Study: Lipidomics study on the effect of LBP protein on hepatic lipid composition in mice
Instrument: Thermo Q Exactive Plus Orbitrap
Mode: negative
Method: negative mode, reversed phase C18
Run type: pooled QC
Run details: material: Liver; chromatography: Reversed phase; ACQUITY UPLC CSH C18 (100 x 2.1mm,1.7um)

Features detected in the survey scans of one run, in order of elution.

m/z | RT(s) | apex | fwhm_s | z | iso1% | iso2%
202.0128 | 1030 | 8.5e4 | 323 | - | - | -
877.6583 | 1032 | 1.3e5 | 12 | 1 | 69 | 33
984.8918 | 1033 | 1.4e5 | 9 | 1 | 68 | -
248.9587 | 1034 | 5.6e5 | 12 | - | - | -
394.8878 | 1034 | 2.3e5 | 14 | - | - | -
384.9327 | 1034 | 2.1e5 | 9 | - | - | -
276.7973 | 1034 | 2.0e5 | 5 | - | - | -
378.9158 | 1034 | 1.7e5 | 12 | - | - | -
766.5351 | 1034 | 1.6e5 | 7 | 1 | 47 | -
262.8779 | 1034 | 1.6e5 | 5 | - | - | -
361.1608 | 1034 | 1.5e5 | 11 | 1 | 18 | -
885.5456 | 1034 | 1.1e5 | 5 | - | - | -
310.9288 | 1034 | 1.1e5 | 12 | - | - | -
326.9010 | 1034 | 1.0e5 | 11 | - | - | -
826.5562 | 1034 | 9.8e4 | 5 | 1 | 47 | -
804.5707 | 1034 | 9.7e4 | 5 | - | - | -
316.9456 | 1036 | 4.7e5 | 12 | - | - | -
948.8464 | 1036 | 4.4e5 | 5 | - | - | -
211.8809 | 1036 | 2.5e5 | 5 | - | - | -
333.1331 | 1036 | 2.0e5 | 5 | - | - | -
452.9197 | 1036 | 1.9e5 | 9 | - | - | -
266.1496 | 1036 | 1.7e5 | 11 | - | - | -
802.5556 | 1036 | 1.2e5 | 9 | - | - | -
435.8908 | 1036 | 1.1e5 | 11 | - | - | -
306.9170 | 1036 | 9.8e4 | 9 | - | - | -
301.5397 | 1037 | 8.3e4 | 7 | - | - | -
1486.1550 | 1038 | 1.8e5 | 8 | 1 | 108 | 49
405.2650 | 1038 | 1.6e5 | 8 | - | - | -
931.7926 | 1038 | 1.2e5 | 5 | - | - | -
527.3917 | 1040 | 8.4e4 | 237 | 1 | 30 | -
216.0047 | 1041 | 1.8e5 | 46 | - | - | -
669.4545 | 1042 | 2.4e5 | 18 | 1 | 37 | 11
653.4596 | 1042 | 2.1e5 | 18 | 1 | 40 | -
242.1743 | 1042 | 1.3e5 | 295 | - | - | -
763.6050 | 1042 | 1.2e5 | 8 | 1 | 50 | -
946.8759 | 1044 | 9.3e5 | 5 | 1 | 66 | 20
972.8908 | 1044 | 1.2e5 | 7 | 1 | 59 | -
402.8821 | 1045 | 8.2e4 | 53 | - | - | -
1449.9687 | 1046 | 8.9e4 | 57 | 1 | 74 | -
211.8809 | 1049 | 4.7e5 | 8 | - | - | -
262.8780 | 1049 | 2.7e5 | 7 | - | - | -
986.9070 | 1049 | 1.4e5 | 6 | 1 | 71 | -
439.8855 | 1049 | 9.5e4 | 10 | - | - | -
323.1042 | 1049 | 9.1e4 | 10 | - | - | -
276.7973 | 1051 | 7.7e5 | 8 | - | - | -
927.8124 | 1051 | 2.4e5 | 10 | 1 | 62 | -
919.7055 | 1052 | 1.4e5 | 15 | 1 | 71 | 44
361.1608 | 1052 | 1.2e5 | 60 | - | - | -
1554.2176 | 1053 | 2.2e5 | 7 | 1 | 120 | 77
377.7081 | 1057 | 1.6e5 | 11 | - | - | -
379.7068 | 1057 | 1.0e5 | 16 | - | - | -
285.7730 | 1057 | 9.4e4 | 27 | - | - | -
375.7112 | 1059 | 2.1e5 | 27 | - | - | -
358.6979 | 1059 | 1.8e5 | 52 | - | - | -
925.7974 | 1059 | 1.7e5 | 8 | 1 | 63 | -
929.8276 | 1060 | 3.4e5 | 9 | 1 | 75 | -
384.9328 | 1060 | 1.9e5 | 67 | - | - | -
262.8779 | 1061 | 3.0e5 | 33 | - | - | -
266.7623 | 1063 | 1.3e5 | 55 | - | - | -
283.7761 | 1063 | 8.7e4 | 29 | - | - | -
854.5866 | 1064 | 9.4e5 | 4 | - | - | -
826.5561 | 1064 | 8.0e5 | 4 | - | - | -
828.5706 | 1064 | 7.2e5 | 4 | - | - | -
850.5554 | 1064 | 5.8e5 | 4 | 1 | 57 | -
830.5866 | 1064 | 5.7e5 | 4 | - | - | -
766.5348 | 1064 | 5.4e5 | 4 | 1 | 48 | -
762.5034 | 1064 | 4.4e5 | 4 | 1 | 50 | -
738.5036 | 1064 | 4.2e5 | 4 | - | - | -
764.5187 | 1064 | 3.9e5 | 4 | - | - | -
885.5453 | 1064 | 3.5e5 | 5 | 1 | 59 | -
790.5343 | 1064 | 3.1e5 | 4 | - | - | -
763.6048 | 1067 | 1.1e5 | 14 | 1 | 41 | -
452.9197 | 1070 | 1.5e5 | 41 | - | - | -
238.9299 | 1070 | 1.2e5 | 68 | - | - | -
931.8430 | 1071 | 2.1e5 | 8 | 1 | 81 | 30
439.8855 | 1071 | 1.7e5 | 86 | - | - | -
229.8723 | 1071 | 1.6e5 | 131 | - | - | -
977.8488 | 1071 | 9.6e4 | 6 | - | - | -
374.9040 | 1071 | 8.9e4 | 46 | - | - | -
306.9170 | 1076 | 1.5e5 | 85 | - | - | -
442.8911 | 1076 | 8.1e4 | 29 | - | - | -
1191.0590 | 1080 | 2.1e5 | 4 | - | - | -
221.8405 | 1090 | 2.3e5 | 124 | - | - | -
390.9041 | 1090 | 9.5e4 | 179 | - | - | -
1258.1177 | 1091 | 5.8e5 | 4 | 1 | 112 | -
255.8202 | 1097 | 3.4e5 | 96 | - | - | -
219.8434 | 1098 | 3.2e5 | 126 | - | - | -
485.3452 | 1101 | 2.5e5 | 214 | 1 | 33 | -
500.3642 | 1101 | 1.9e5 | 325 | - | - | -
257.8172 | 1104 | 3.2e5 | 104 | - | - | -
401.1202 | 1117 | 1.0e5 | 39 | - | - | -
281.9481 | 1120 | 9.5e4 | 162 | - | - | -
216.0047 | 1123 | 1.6e5 | 56 | - | - | -
459.3239 | 1124 | 2.7e5 | 182 | - | - | -
496.0993 | 1126 | 2.1e5 | 122 | - | - | -
584.0414 | 1126 | 1.2e5 | 41 | - | - | -
354.9116 | 1127 | 9.1e4 | 44 | - | - | -
522.1919 | 1129 | 1.3e5 | 173 | - | - | -
350.1231 | 1129 | 1.3e5 | 117 | - | - | -
202.9379 | 1129 | 9.3e4 | 170 | - | - | -
379.6797 | 1133 | 8.6e5 | 16 | - | - | -
471.6147 | 1133 | 6.2e5 | 15 | - | - | -
381.6767 | 1133 | 5.3e5 | 33 | - | - | -
563.5503 | 1133 | 2.2e5 | 12 | - | - | -
473.6118 | 1133 | 2.1e5 | 32 | - | - | -
254.7728 | 1133 | 1.6e5 | 73 | - | - | -
298.8527 | 1133 | 1.4e5 | 39 | - | - | -
220.8122 | 1133 | 1.2e5 | 25 | - | - | -
460.3273 | 1133 | 1.1e5 | 178 | - | - | -
746.4831 | 1133 | 1.0e5 | 41 | - | - | -
266.1495 | 1135 | 3.3e5 | 164 | 1 | 10 | -
267.1418 | 1135 | 1.3e5 | 166 | - | - | -
239.9475 | 1137 | 5.4e5 | 155 | - | - | -
323.1042 | 1137 | 2.2e5 | 77 | - | - | -
321.8540 | 1137 | 1.3e5 | 39 | - | - | -
331.8828 | 1138 | 1.9e5 | 69 | - | - | -
211.8809 | 1142 | 9.4e5 | 15 | - | - | -
289.7416 | 1142 | 6.0e5 | 31 | - | - | -
492.1059 | 1142 | 5.1e5 | 126 | - | - | -
252.7758 | 1142 | 3.0e5 | 40 | - | - | -
344.8827 | 1142 | 2.2e5 | 90 | 1 | 15 | 102
299.8640 | 1142 | 2.0e5 | 121 | - | - | -
291.7387 | 1142 | 1.9e5 | 55 | - | - | -
247.9810 | 1142 | 1.4e5 | 186 | - | - | -
259.8143 | 1142 | 1.3e5 | 87 | - | - | -
218.8151 | 1142 | 1.2e5 | 26 | - | - | -
348.8763 | 1142 | 1.1e5 | 26 | - | - | -
500.8229 | 1142 | 9.5e4 | 7 | - | - | -
344.7109 | 1142 | 9.1e4 | 85 | - | - | -
287.7446 | 1144 | 6.1e5 | 31 | - | - | -
205.8379 | 1144 | 2.8e5 | 111 | - | - | -
297.8670 | 1144 | 2.1e5 | 110 | - | - | -
358.6979 | 1144 | 1.4e5 | 12 | - | - | -
201.8003 | 1144 | 1.2e5 | 26 | - | - | -
587.6870 | 1144 | 8.5e4 | 14 | - | - | -
644.9564 | 1145 | 9.4e4 | 104 | - | - | -
207.8350 | 1146 | 3.0e5 | 113 | - | - | -
221.0228 | 1146 | 1.8e5 | 267 | - | - | -
207.0645 | 1146 | 9.0e4 | 322 | - | - | -
209.8319 | 1148 | 1.1e5 | 114 | - | - | -
594.9601 | 1150 | 9.6e4 | 110 | - | - | -
264.0283 | 1152 | 2.5e5 | 168 | 1 | 8 | -
403.2614 | 1153 | 9.2e4 | 123 | - | - | -
493.1084 | 1154 | 1.3e5 | 121 | - | - | -
383.6737 | 1154 | 8.7e4 | 25 | - | - | -
471.6146 | 1156 | 6.8e5 | 19 | - | - | -
494.1026 | 1156 | 5.3e5 | 123 | 1 | 26 | -
473.6116 | 1156 | 2.0e5 | 30 | - | - | -
534.1526 | 1156 | 1.0e5 | 63 | - | - | -
563.5502 | 1157 | 2.7e5 | 40 | - | - | -
341.9198 | 1163 | 9.4e4 | 66 | - | - | -
457.3142 | 1167 | 1.3e5 | 208 | 1 | 30 | -
420.8384 | 1172 | 8.5e4 | 84 | - | - | -
213.0134 | 1174 | 8.5e4 | 102 | - | - | -
536.1497 | 1175 | 9.8e4 | 65 | - | - | -
227.8924 | 1180 | 1.2e5 | 152 | - | - | -
506.3325 | 1182 | 9.3e4 | 178 | - | - | -
745.4800 | 1186 | 1.6e5 | 70 | - | - | -
263.8876 | 1186 | 1.1e5 | 115 | - | - | -
699.4737 | 1186 | 1.0e5 | 71 | - | - | -
586.0384 | 1186 | 8.8e4 | 108 | - | - | -
317.0796 | 1186 | 8.1e4 | 70 | - | - | -
505.3293 | 1187 | 2.7e5 | 179 | - | - | -
298.8527 | 1187 | 1.7e5 | 70 | - | - | -
261.8906 | 1187 | 1.5e5 | 130 | - | - | -
514.1595 | 1187 | 9.4e4 | 76 | - | - | -
231.9160 | 1190 | 2.2e5 | 115 | - | - | -
219.8898 | 1190 | 1.4e5 | 104 | - | - | -
512.1630 | 1191 | 1.7e5 | 82 | - | - | -
307.8958 | 1191 | 1.1e5 | 69 | - | - | -
503.1369 | 1191 | 8.3e4 | 69 | - | - | -
325.1011 | 1193 | 8.1e4 | 66 | - | - | -
333.1331 | 1196 | 3.6e5 | 80 | 1 | 19 | -
225.8954 | 1196 | 3.6e5 | 158 | - | - | -
313.8635 | 1196 | 1.5e5 | 74 | - | - | -
401.1201 | 1196 | 1.2e5 | 74 | - | - | -
215.8666 | 1197 | 2.6e5 | 117 | - | - | -
504.1312 | 1197 | 2.4e5 | 69 | 1 | 28 | -
415.0394 | 1197 | 1.6e5 | 67 | - | - | -
221.8868 | 1197 | 1.4e5 | 111 | - | - | -
201.9391 | 1197 | 8.1e4 | 171 | - | - | -
229.9188 | 1198 | 3.5e5 | 115 | - | - | -
241.9445 | 1198 | 1.9e5 | 155 | - | - | -
233.9285 | 1198 | 1.0e5 | 201 | - | - | -
317.9633 | 1201 | 9.4e4 | 78 | - | - | -
217.8636 | 1205 | 1.6e5 | 117 | - | - | -
502.1346 | 1207 | 2.9e5 | 71 | - | - | -
321.8540 | 1207 | 1.4e5 | 69 | - | - | -
447.6383 | 1211 | 1.2e5 | 48 | - | - | -
289.8884 | 1211 | 9.1e4 | 71 | - | - | -
544.1810 | 1212 | 1.2e5 | 66 | - | - | -
381.8233 | 1212 | 9.9e4 | 73 | - | - | -
221.9008 | 1214 | 8.9e4 | 74 | - | - | -
229.9354 | 1214 | 8.4e4 | 163 | - | - | -
375.7113 | 1215 | 1.1e5 | 10 | - | - | -
390.8674 | 1216 | 1.9e5 | 130 | - | - | -
232.9294 | 1216 | 1.5e5 | 166 | - | - | -
357.8755 | 1218 | 2.8e5 | 62 | 1 | 17 | 42
425.8625 | 1218 | 2.3e5 | 18 | - | - | -
208.0633 | 1218 | 1.9e5 | 19 | - | - | -
